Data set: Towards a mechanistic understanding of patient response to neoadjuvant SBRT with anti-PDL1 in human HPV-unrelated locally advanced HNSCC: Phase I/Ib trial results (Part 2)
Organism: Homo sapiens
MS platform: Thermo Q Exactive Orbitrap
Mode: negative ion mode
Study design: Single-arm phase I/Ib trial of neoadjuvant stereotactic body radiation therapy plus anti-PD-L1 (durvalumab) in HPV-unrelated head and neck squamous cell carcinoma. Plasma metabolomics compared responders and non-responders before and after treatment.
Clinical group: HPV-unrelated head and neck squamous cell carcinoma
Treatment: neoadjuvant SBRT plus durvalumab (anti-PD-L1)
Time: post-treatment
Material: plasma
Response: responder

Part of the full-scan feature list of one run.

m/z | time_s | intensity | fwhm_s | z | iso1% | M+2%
438.966 | 34 | 1.3e6 | 4 | - | - | -
219.011 | 34 | 3.8e5 | 2 | - | - | -
231.457 | 34 | 3.7e5 | 4 | - | - | -
631.992 | 34 | 1.9e6 | 4 | - | - | -
439.964 | 34 | 1.8e6 | 3 | - | - | -
306.960 | 34 | 1.5e6 | 5 | - | - | -
307.958 | 34 | 1.4e6 | 4 | - | - | -
202.948 | 34 | 9.3e5 | 5 | - | - | -
293.942 | 34 | 7.9e5 | 4 | - | - | -
203.947 | 34 | 7.7e5 | 3 | - | - | -
292.945 | 34 | 6.8e5 | 5 | - | - | -
440.961 | 34 | 5.0e5 | 4 | 1 | 20 | 15
229.958 | 34 | 2.5e5 | 3 | - | - | -
184.954 | 34 | 2.4e5 | 4 | - | - | -
175.952 | 34 | 2.3e5 | 4 | - | - | -
202.998 | 34 | 3.5e6 | 3 | - | - | -
243.930 | 34 | 5.0e5 | 3 | - | - | -
308.955 | 34 | 5.0e5 | 4 | - | - | -
248.934 | 34 | 4.7e5 | 5 | - | - | -
203.500 | 34 | 4.2e5 | 3 | - | - | -
247.937 | 34 | 3.1e5 | 3 | - | - | -
290.944 | 34 | 2.6e5 | 4 | - | - | -
91.029 | 34 | 2.4e5 | 4 | - | - | -
85.028 | 35 | 3.2e6 | 2 | - | - | -
630.993 | 35 | 2.7e6 | 4 | - | - | -
407.004 | 35 | 1.0e6 | 3 | - | - | -
232.988 | 35 | 7.7e5 | 3 | - | - | -
627.984 | 35 | 5.6e5 | 3 | - | - | -
204.944 | 35 | 3.7e5 | 3 | - | - | -
633.992 | 35 | 3.6e5 | 4 | 1 | 41 | -
435.958 | 35 | 2.3e6 | 3 | 1 | 18 | -
246.939 | 35 | 1.2e6 | 5 | - | - | -
238.833 | 35 | 7.1e5 | 4 | - | - | -
65.013 | 35 | 2.3e5 | 4 | - | - | -
191.237 | 36 | 5.6e5 | 3 | - | - | -
216.477 | 36 | 2.6e5 | 2 | - | - | -
204.000 | 36 | 2.3e5 | 1 | - | - | -
217.475 | 36 | 4.6e6 | 3 | 2 | 15 | -
391.032 | 36 | 1.8e6 | 4 | 1 | 15 | -
632.990 | 36 | 1.1e6 | 4 | - | - | -
390.036 | 36 | 5.8e5 | 3 | - | - | -
244.938 | 36 | 4.2e5 | 3 | - | - | -
294.939 | 36 | 3.1e5 | 6 | - | - | -
406.992 | 36 | 2.8e5 | 3 | - | - | -
155.950 | 36 | 2.7e5 | 3 | - | - | -
628.991 | 36 | 2.4e5 | 3 | - | - | -
96.959 | 36 | 1.0e7 | 3 | - | - | -
199.941 | 36 | 9.4e5 | 4 | - | - | -
190.799 | 36 | 7.3e5 | 3 | - | - | -
536.933 | 36 | 6.9e5 | 2 | 1 | 45 | 31
261.942 | 36 | 4.9e5 | 4 | - | - | -
98.954 | 36 | 4.9e5 | 3 | - | - | -
100.998 | 36 | 4.6e5 | 3 | - | - | -
95.506 | 36 | 3.8e5 | 2 | - | - | -
204.945 | 36 | 3.3e5 | 2 | - | - | -
112.936 | 37 | 1.8e6 | 3 | - | - | -
518.960 | 37 | 7.7e5 | 2 | - | - | -
191.019 | 37 | 1.8e9 | 3 | 1 | 7 | 1
111.007 | 37 | 7.4e7 | 3 | 1 | 6 | 1
87.007 | 37 | 3.0e7 | 3 | 1 | 4 | 1
173.008 | 37 | 2.3e7 | 3 | 1 | 6 | 2
129.018 | 37 | 1.4e7 | 3 | 1 | 5 | -
85.028 | 37 | 6.8e6 | 2 | 1 | 3 | -
147.029 | 37 | 6.6e6 | 3 | 1 | 5 | -
613.020 | 37 | 6.0e6 | 2 | 1 | 23 | 4
84.020 | 37 | 3.8e6 | 3 | - | - | -
95.005 | 37 | 3.6e6 | 3 | - | - | -
597.042 | 37 | 2.7e6 | 1 | 1 | 35 | -
128.010 | 37 | 2.0e6 | 3 | - | - | -
154.997 | 37 | 1.6e6 | 3 | - | - | -
130.997 | 37 | 9.7e5 | 3 | - | - | -
191.239 | 37 | 9.2e5 | 1 | - | - | -
101.023 | 37 | 8.5e5 | 4 | - | - | -
207.015 | 37 | 7.8e5 | 3 | - | - | -
73.028 | 37 | 7.4e5 | 3 | - | - | -
230.030 | 37 | 6.2e5 | 3 | - | - | -
383.046 | 37 | 5.3e5 | 3 | - | - | -
405.028 | 37 | 1.4e7 | 1 | 1 | 12 | 4
288.988 | 37 | 9.3e6 | 2 | 1 | 9 | 2
168.998 | 37 | 5.9e6 | 2 | - | - | -
274.972 | 37 | 5.8e6 | 1 | 1 | 9 | -
273.010 | 37 | 5.2e6 | 1 | 1 | 14 | 13
184.976 | 37 | 3.4e6 | 1 | - | - | -
258.994 | 37 | 2.8e6 | 2 | - | - | -
420.993 | 37 | 2.6e6 | 2 | - | - | -
246.977 | 37 | 2.3e6 | 1 | - | - | -
209.993 | 37 | 2.0e6 | 1 | - | - | -
126.987 | 37 | 1.3e6 | 1 | - | - | -
310.969 | 37 | 1.3e6 | 2 | - | - | -
205.035 | 37 | 1.2e6 | 2 | - | - | -
154.983 | 37 | 1.2e6 | 2 | - | - | -
170.960 | 37 | 1.2e6 | 1 | - | - | -
228.966 | 37 | 9.6e5 | 1 | - | - | -
133.013 | 37 | 9.4e5 | 2 | - | - | -
142.965 | 37 | 8.5e5 | 1 | - | - | -
230.982 | 37 | 8.3e5 | 2 | - | - | -
244.998 | 37 | 8.0e5 | 1 | - | - | -
170.996 | 37 | 8.0e5 | 1 | - | - | -
260.992 | 37 | 4.5e5 | 1 | - | - | -
157.987 | 37 | 3.9e5 | 2 | - | - | -
202.987 | 37 | 3.8e5 | 2 | - | - | -
213.001 | 38 | 1.4e7 | 2 | 1 | 7 | -
96.968 | 38 | 9.8e6 | 2 | - | - | -
427.010 | 38 | 4.3e6 | 1 | - | - | -
146.045 | 38 | 3.1e6 | 1 | - | - | -
259.007 | 38 | 1.8e6 | 1 | - | - | -
169.011 | 38 | 1.3e6 | 1 | - | - | -
273.022 | 38 | 1.1e6 | 1 | - | - | -
270.960 | 38 | 8.1e6 | 1 | - | - | -
248.978 | 38 | 4.8e6 | 1 | - | - | -
328.919 | 38 | 3.3e6 | 1 | - | - | -
280.989 | 38 | 2.7e6 | 1 | - | - | -
272.957 | 38 | 2.4e6 | 1 | - | - | -
330.916 | 38 | 2.0e6 | 1 | - | - | -
388.874 | 38 | 1.2e6 | 1 | - | - | -
386.877 | 38 | 1.1e6 | 1 | - | - | -
134.893 | 38 | 9.0e5 | 1 | - | - | -
195.050 | 38 | 5.6e5 | 2 | - | - | -
178.972 | 38 | 3.1e5 | 3 | - | - | -
135.029 | 38 | 2.3e5 | 2 | - | - | -
154.927 | 38 | 9.6e5 | 1 | - | - | -
350.901 | 38 | 6.3e5 | 2 | - | - | -
338.947 | 38 | 4.6e5 | 2 | - | - | -
234.983 | 38 | 3.9e5 | 3 | - | - | -
234.868 | 38 | 3.7e5 | 1 | - | - | -
156.924 | 38 | 3.4e5 | 1 | - | - | -
196.842 | 38 | 3.0e5 | 1 | - | - | -
360.930 | 38 | 2.3e5 | 2 | - | - | -
92.927 | 39 | 5.9e7 | 1 | - | - | -
94.924 | 39 | 3.9e7 | 1 | - | - | -
268.801 | 39 | 1.2e7 | 1 | - | - | -
270.798 | 39 | 7.9e6 | 1 | - | - | -
266.804 | 39 | 7.4e6 | 1 | - | - | -
96.921 | 39 | 6.9e6 | 1 | - | - | -
150.885 | 39 | 5.1e6 | 1 | - | - | -
152.883 | 39 | 5.0e6 | 1 | - | - | -
288.778 | 39 | 3.5e6 | 2 | - | - | -
210.842 | 39 | 3.4e6 | 1 | - | - | -
208.845 | 39 | 2.7e6 | 1 | - | - | -
326.759 | 39 | 2.7e6 | 1 | - | - | -
272.795 | 39 | 2.5e6 | 1 | - | - | -
278.830 | 39 | 2.3e6 | 1 | - | - | -
328.757 | 39 | 2.2e6 | 1 | - | - | -
276.833 | 39 | 1.9e6 | 1 | - | - | -
154.880 | 39 | 1.7e6 | 1 | - | - | -
324.762 | 39 | 1.4e6 | 1 | - | - | -
290.775 | 39 | 1.1e6 | 2 | - | - | -
350.804 | 39 | 6.7e5 | 1 | - | - | -
80.915 | 39 | 4.6e7 | 2 | - | - | -
78.917 | 39 | 4.2e7 | 2 | - | - | -
102.955 | 39 | 1.0e7 | 2 | - | - | -
138.874 | 39 | 7.1e6 | 1 | - | - | -
145.049 | 39 | 6.9e6 | 2 | 1 | 6 | -
146.982 | 39 | 6.8e6 | 1 | - | - | -
136.876 | 39 | 5.4e6 | 1 | - | - | -
104.952 | 39 | 3.6e6 | 2 | - | - | -
148.979 | 39 | 2.3e6 | 1 | - | - | -
292.845 | 39 | 2.3e6 | 1 | - | - | -
290.848 | 39 | 1.8e6 | 1 | - | - | -
201.037 | 39 | 1.6e6 | 1 | - | - | -
302.874 | 39 | 1.4e6 | 1 | - | - | -
300.877 | 39 | 1.4e6 | 1 | - | - | -
314.893 | 39 | 1.3e6 | 1 | - | - | -
316.890 | 39 | 1.3e6 | 1 | - | - | -
280.827 | 39 | 1.1e6 | 1 | - | - | -
294.842 | 39 | 1.1e6 | 1 | - | - | -
218.873 | 39 | 9.4e5 | 2 | - | - | -
234.886 | 39 | 9.2e5 | 1 | - | - | -
232.889 | 39 | 9.0e5 | 1 | - | - | -
220.870 | 39 | 8.8e5 | 2 | - | - | -
256.934 | 39 | 8.4e5 | 2 | - | - | -
242.918 | 39 | 8.2e5 | 1 | - | - | -
288.859 | 39 | 7.3e5 | 1 | - | - | -
148.903 | 39 | 6.6e5 | 1 | - | - | -
160.914 | 39 | 6.3e5 | 2 | - | - | -
286.861 | 39 | 6.3e5 | 1 | - | - | -
244.915 | 39 | 5.9e5 | 1 | - | - | -
174.930 | 39 | 5.9e5 | 1 | - | - | -
258.931 | 39 | 5.8e5 | 2 | - | - | -
382.880 | 39 | 5.5e5 | 1 | - | - | -
360.833 | 39 | 5.3e5 | 1 | - | - | -
384.877 | 39 | 5.1e5 | 1 | - | - | -
396.895 | 39 | 4.9e5 | 1 | - | - | -
228.902 | 39 | 4.6e5 | 1 | - | - | -
398.893 | 39 | 4.2e5 | 1 | - | - | -
162.911 | 39 | 4.2e5 | 1 | - | - | -
230.900 | 39 | 3.9e5 | 1 | - | - | -
176.927 | 39 | 3.7e5 | 1 | - | - | -
312.903 | 39 | 3.3e5 | 1 | - | - | -
103.951 | 39 | 2.2e5 | 2 | - | - | -
89.023 | 39 | 4.0e7 | 2 | 1 | 3 | -
116.971 | 39 | 1.5e7 | 2 | 1 | 2 | 33
171.026 | 39 | 3.3e6 | 2 | 1 | 5 | -
157.011 | 39 | 2.0e6 | 1 | - | - | -
280.978 | 39 | 1.5e6 | 2 | - | - | -
338.937 | 39 | 1.2e6 | 1 | - | - | -
266.963 | 39 | 1.2e6 | 2 | - | - | -
324.921 | 39 | 1.1e6 | 1 | - | - | -
198.975 | 39 | 1.0e6 | 2 | - | - | -
128.034 | 39 | 9.0e5 | 2 | - | - | -
203.020 | 39 | 8.9e5 | 1 | - | - | -
184.959 | 39 | 7.5e5 | 2 | - | - | -
340.934 | 39 | 7.1e5 | 1 | - | - | -
326.918 | 39 | 7.0e5 | 1 | - | - | -
160.921 | 39 | 6.6e5 | 1 | - | - | -
252.947 | 39 | 6.4e5 | 2 | - | - | -
162.919 | 39 | 6.3e5 | 1 | - | - | -
406.925 | 39 | 5.7e5 | 1 | - | - | -
310.906 | 39 | 5.2e5 | 2 | - | - | -
420.940 | 39 | 5.1e5 | 1 | - | - | -
282.976 | 39 | 4.6e5 | 2 | - | - | -
408.921 | 39 | 3.9e5 | 2 | - | - | -
200.972 | 39 | 3.6e5 | 2 | - | - | -
488.928 | 39 | 3.1e5 | 1 | - | - | -
235.020 | 39 | 2.4e5 | 1 | - | - | -
320.935 | 39 | 2.4e5 | 2 | - | - | -
502.943 | 39 | 2.2e5 | 1 | - | - | -
186.956 | 39 | 2.2e5 | 2 | - | - | -
215.032 | 40 | 2.2e7 | 1 | 1 | 7 | 32
145.061 | 40 | 6.1e6 | 2 | 1 | 5 | -
124.006 | 40 | 2.4e6 | 2 | - | - | -
269.088 | 40 | 1.7e6 | 1 | - | - | -
260.980 | 40 | 1.7e6 | 1 | - | - | -
258.982 | 40 | 1.6e6 | 1 | - | - | -
348.966 | 40 | 1.3e6 | 1 | - | - | -
362.982 | 40 | 1.3e6 | 1 | - | - | -
430.969 | 40 | 7.9e5 | 2 | 1 | 9 | 30
334.950 | 40 | 7.3e5 | 1 | - | - | -
213.016 | 40 | 6.6e5 | 1 | - | - | -
444.985 | 40 | 6.6e5 | 2 | - | - | -
74.023 | 40 | 5.4e5 | 2 | - | - | -
170.042 | 40 | 4.6e5 | 1 | - | - | -
350.963 | 40 | 4.2e5 | 1 | - | - | -
364.978 | 40 | 3.7e5 | 1 | - | - | -
416.953 | 40 | 3.7e5 | 2 | - | - | -
253.030 | 40 | 3.2e5 | 1 | - | - | -
104.034 | 40 | 3.2e5 | 2 | - | - | -
498.956 | 40 | 2.7e5 | 1 | - | - | -
336.947 | 40 | 2.2e5 | 2 | - | - | -
141.016 | 40 | 4.1e7 | 6 | 1 | 4 | 1
179.055 | 40 | 2.1e7 | 2 | 1 | 6 | -
167.020 | 40 | 1.8e7 | 1 | 1 | 5 | -
103.039 | 40 | 7.0e6 | 2 | 1 | 4 | -
305.023 | 40 | 5.0e6 | 2 | 1 | 8 | -
225.061 | 40 | 4.5e6 | 2 | 1 | 8 | 17
101.023 | 40 | 4.0e6 | 2 | 1 | 4 | -
161.044 | 40 | 3.5e6 | 2 | 1 | 5 | -
119.034 | 40 | 3.5e6 | 2 | - | - | -
113.023 | 40 | 3.4e6 | 2 | 1 | 4 | -
387.026 | 40 | 3.2e6 | 2 | 1 | 10 | -
71.012 | 40 | 3.0e6 | 2 | - | - | -
239.077 | 40 | 2.6e6 | 2 | 1 | 9 | -
143.034 | 40 | 2.5e6 | 2 | - | - | -
469.029 | 40 | 1.5e6 | 2 | 1 | 14 | -
359.119 | 40 | 1.1e6 | 1 | - | - | -
88.039 | 40 | 9.9e5 | 2 | - | - | -
131.034 | 40 | 9.5e5 | 2 | - | - | -
321.080 | 40 | 8.5e5 | 2 | - | - | -
118.050 | 40 | 8.3e5 | 2 | - | - | -
185.042 | 40 | 8.2e5 | 1 | - | - | -
177.040 | 40 | 7.8e5 | 1 | - | - | -
149.044 | 40 | 5.5e5 | 2 | - | - | -
213.049 | 40 | 5.4e5 | 2 | - | - | -
283.103 | 40 | 5.3e5 | 1 | - | - | -
307.065 | 40 | 4.1e5 | 2 | - | - | -
512.972 | 40 | 3.9e5 | 1 | - | - | -
156.027 | 40 | 3.8e5 | 2 | - | - | -
200.053 | 40 | 3.4e5 | 2 | - | - | -
377.008 | 40 | 3.3e5 | 2 | - | - | -
186.037 | 40 | 3.2e5 | 1 | - | - | -
159.029 | 40 | 3.1e5 | 1 | - | - | -
526.988 | 40 | 2.7e5 | 1 | - | - | -
594.976 | 40 | 2.6e5 | 1 | - | - | -
127.995 | 40 | 2.3e5 | 4 | - | - | -
325.125 | 40 | 2.2e5 | 1 | - | - | -
223.019 | 40 | 4.5e6 | 2 | 1 | 6 | -
291.007 | 40 | 4.3e6 | 2 | 1 | 9 | -
373.010 | 40 | 3.7e6 | 2 | 1 | 9 | -
209.004 | 40 | 2.9e6 | 2 | 1 | 6 | -
455.013 | 40 | 2.1e6 | 2 | 1 | 10 | -
358.995 | 40 | 2.0e6 | 2 | 1 | 9 | -
276.992 | 40 | 2.0e6 | 2 | 1 | 6 | -
537.016 | 40 | 1.2e6 | 2 | - | - | -
154.061 | 40 | 1.0e6 | 2 | - | - | -
194.988 | 40 | 1.0e6 | 2 | - | - | -
523.001 | 40 | 8.9e5 | 2 | - | - | -
551.032 | 40 | 7.7e5 | 2 | - | - | -
619.020 | 40 | 5.7e5 | 2 | - | - | -
115.050 | 40 | 4.0e5 | 2 | - | - | -
85.028 | 40 | 3.9e5 | 2 | - | - | -
590.988 | 40 | 3.1e5 | 1 | - | - | -
633.036 | 40 | 2.9e5 | 1 | - | - | -
102.055 | 40 | 2.7e5 | 1 | - | - | -
114.055 | 41 | 1.9e6 | 1 | - | - | -
196.058 | 41 | 4.2e5 | 2 | - | - | -
197.031 | 41 | 1.8e6 | 1 | - | - | -
223.082 | 41 | 5.6e5 | 1 | - | - | -
383.156 | 41 | 4.2e5 | 1 | - | - | -
400.865 | 41 | 3.5e5 | 1 | - | - | -
126.904 | 41 | 8.5e8 | 1 | - | - | -
440.860 | 41 | 8.8e7 | 1 | 1 | 10 | 1
568.772 | 41 | 8.3e7 | 1 | 1 | 11 | 1
203.092 | 41 | 3.9e7 | 1 | 1 | 9 | 1
694.765 | 41 | 2.3e7 | 2 | 1 | 14 | 2
526.762 | 41 | 2.3e7 | 1 | 1 | 9 | -
398.849 | 41 | 2.2e7 | 1 | 1 | 7 | -
680.750 | 41 | 1.7e7 | 2 | 1 | 13 | 2
232.028 | 41 | 1.1e7 | 1 | 1 | 9 | -
312.948 | 41 | 1.1e7 | 1 | 1 | 11 | -
458.871 | 41 | 9.9e6 | 1 | 1 | 10 | -
586.783 | 41 | 7.9e6 | 1 | 1 | 11 | -
348.102 | 41 | 7.9e6 | 2 | 1 | 18 | 3
276.799 | 41 | 6.5e6 | 2 | - | - | -
207.059 | 41 | 6.3e6 | 2 | 1 | 11 | 5
129.054 | 41 | 5.8e6 | 1 | - | - | -
130.086 | 41 | 4.8e6 | 2 | 1 | 5 | -
792.826 | 41 | 4.5e6 | 1 | 1 | 19 | -
116.070 | 41 | 4.3e6 | 1 | 1 | 6 | -
188.038 | 41 | 3.5e6 | 1 | 1 | 8 | -
612.762 | 41 | 3.1e6 | 1 | 1 | 16 | -
115.039 | 41 | 2.2e6 | 1 | - | - | -
304.112 | 41 | 2.0e6 | 2 | 1 | 15 | -
83.049 | 41 | 2.0e6 | 1 | - | - | -
716.748 | 41 | 1.7e6 | 2 | 1 | 12 | -
271.080 | 41 | 1.6e6 | 1 | - | - | -
285.095 | 41 | 1.5e6 | 2 | 1 | 18 | -
198.074 | 41 | 1.5e6 | 2 | - | - | -
117.054 | 41 | 1.3e6 | 1 | - | - | -
180.066 | 41 | 1.3e6 | 2 | - | - | -
208.907 | 41 | 1.2e6 | 2 | - | - | -
702.732 | 41 | 1.1e6 | 2 | 1 | 20 | -
194.891 | 41 | 1.1e6 | 1 | - | - | -
369.155 | 41 | 1.1e6 | 1 | - | - | -
634.744 | 41 | 1.1e6 | 2 | - | - | -
670.721 | 41 | 1.0e6 | 1 | 1 | 12 | 47
224.061 | 41 | 9.8e5 | 1 | 2 | 27 | -
322.123 | 41 | 9.3e5 | 1 | - | - | -
212.090 | 41 | 8.9e5 | 1 | - | - | -
462.842 | 41 | 7.2e5 | 2 | - | - | -
184.058 | 41 | 7.0e5 | 1 | - | - | -
481.886 | 41 | 6.8e5 | 1 | - | - | -
486.866 | 41 | 6.5e5 | 1 | - | - | -
430.105 | 41 | 6.3e5 | 2 | 1 | 32 | -
135.030 | 41 | 6.2e5 | 1 | - | - | -
238.077 | 41 | 5.8e5 | 1 | - | - | -
416.090 | 41 | 5.7e5 | 1 | - | - | -
590.753 | 41 | 5.6e5 | 1 | - | - | -
140.071 | 41 | 5.5e5 | 1 | - | - | -
751.824 | 41 | 5.3e5 | 1 | - | - | -
748.737 | 41 | 5.2e5 | 2 | - | - | -
121.028 | 41 | 5.1e5 | 2 | - | - | -
314.032 | 41 | 5.0e5 | 2 | - | - | -
212.002 | 41 | 4.8e5 | 1 | - | - | -
165.031 | 41 | 4.8e5 | 1 | - | - | -
243.062 | 41 | 4.1e5 | 1 | - | - | -
164.037 | 41 | 4.0e5 | 1 | - | - | -
131.070 | 41 | 4.0e5 | 1 | - | - | -
112.050 | 41 | 3.9e5 | 2 | - | - | -
650.776 | 41 | 3.2e5 | 2 | - | - | -
148.042 | 41 | 2.8e5 | 2 | - | - | -
367.098 | 41 | 2.4e5 | 2 | - | - | -
187.097 | 41 | 2.3e5 | 2 | - | - | -
438.134 | 41 | 2.2e5 | 1 | - | - | -
81.033 | 41 | 2.2e5 | 1 | - | - | -
472.886 | 42 | 3.8e6 | 1 | 1 | 15 | -
784.735 | 42 | 9.4e5 | 2 | 1 | 17 | -
776.769 | 42 | 8.6e5 | 2 | 1 | 19 | -
762.753 | 42 | 8.0e5 | 2 | 1 | 15 | -
798.751 | 42 | 1.3e6 | 2 | 1 | 18 | -
164.071 | 42 | 8.1e5 | 2 | 1 | 12 | -
770.719 | 42 | 4.9e5 | 2 | - | - | -
866.738 | 42 | 4.4e5 | 2 | 1 | 27 | -
880.754 | 42 | 4.2e5 | 2 | 1 | 12 | -
305.023 | 44 | 3.6e6 | 4 | - | - | -
373.010 | 44 | 3.4e6 | 4 | - | - | -
387.026 | 44 | 2.2e6 | 4 | - | - | -
440.998 | 44 | 1.5e6 | 4 | 1 | 11 | 3
537.016 | 44 | 1.1e6 | 3 | 1 | 14 | 3
469.029 | 44 | 1.1e6 | 3 | 1 | 14 | 3
605.004 | 44 | 6.5e5 | 3 | 1 | 19 | 5
619.020 | 44 | 5.1e5 | 3 | 1 | 17 | -
687.007 | 44 | 4.8e5 | 3 | 1 | 16 | -
672.992 | 44 | 4.2e5 | 3 | 1 | 15 | -
701.023 | 44 | 3.2e5 | 3 | 1 | 21 | -
633.035 | 44 | 2.9e5 | 2 | 1 | 16 | -
291.007 | 44 | 4.0e6 | 4 | 1 | 8 | 2
358.995 | 44 | 2.5e6 | 4 | 1 | 8 | 3
276.992 | 44 | 2.3e6 | 5 | 1 | 7 | -
455.013 | 44 | 1.8e6 | 3 | 1 | 14 | 3
344.979 | 44 | 1.3e6 | 5 | 1 | 8 | 2
523.001 | 44 | 1.1e6 | 3 | 1 | 12 | 3
426.982 | 44 | 8.8e5 | 5 | 1 | 9 | -
508.985 | 44 | 7.7e5 | 3 | 1 | 14 | -
590.989 | 44 | 4.8e5 | 3 | 1 | 15 | 5
494.970 | 44 | 4.7e5 | 4 | - | - | -
412.967 | 44 | 4.4e5 | 4 | 1 | 9 | -
576.973 | 44 | 3.5e5 | 3 | 1 | 12 | -
658.976 | 44 | 2.5e5 | 4 | 1 | 22 | -
112.984 | 45 | 6.8e6 | 10 | 1 | 2 | 1
194.988 | 45 | 9.8e5 | 6 | 1 | 4 | -
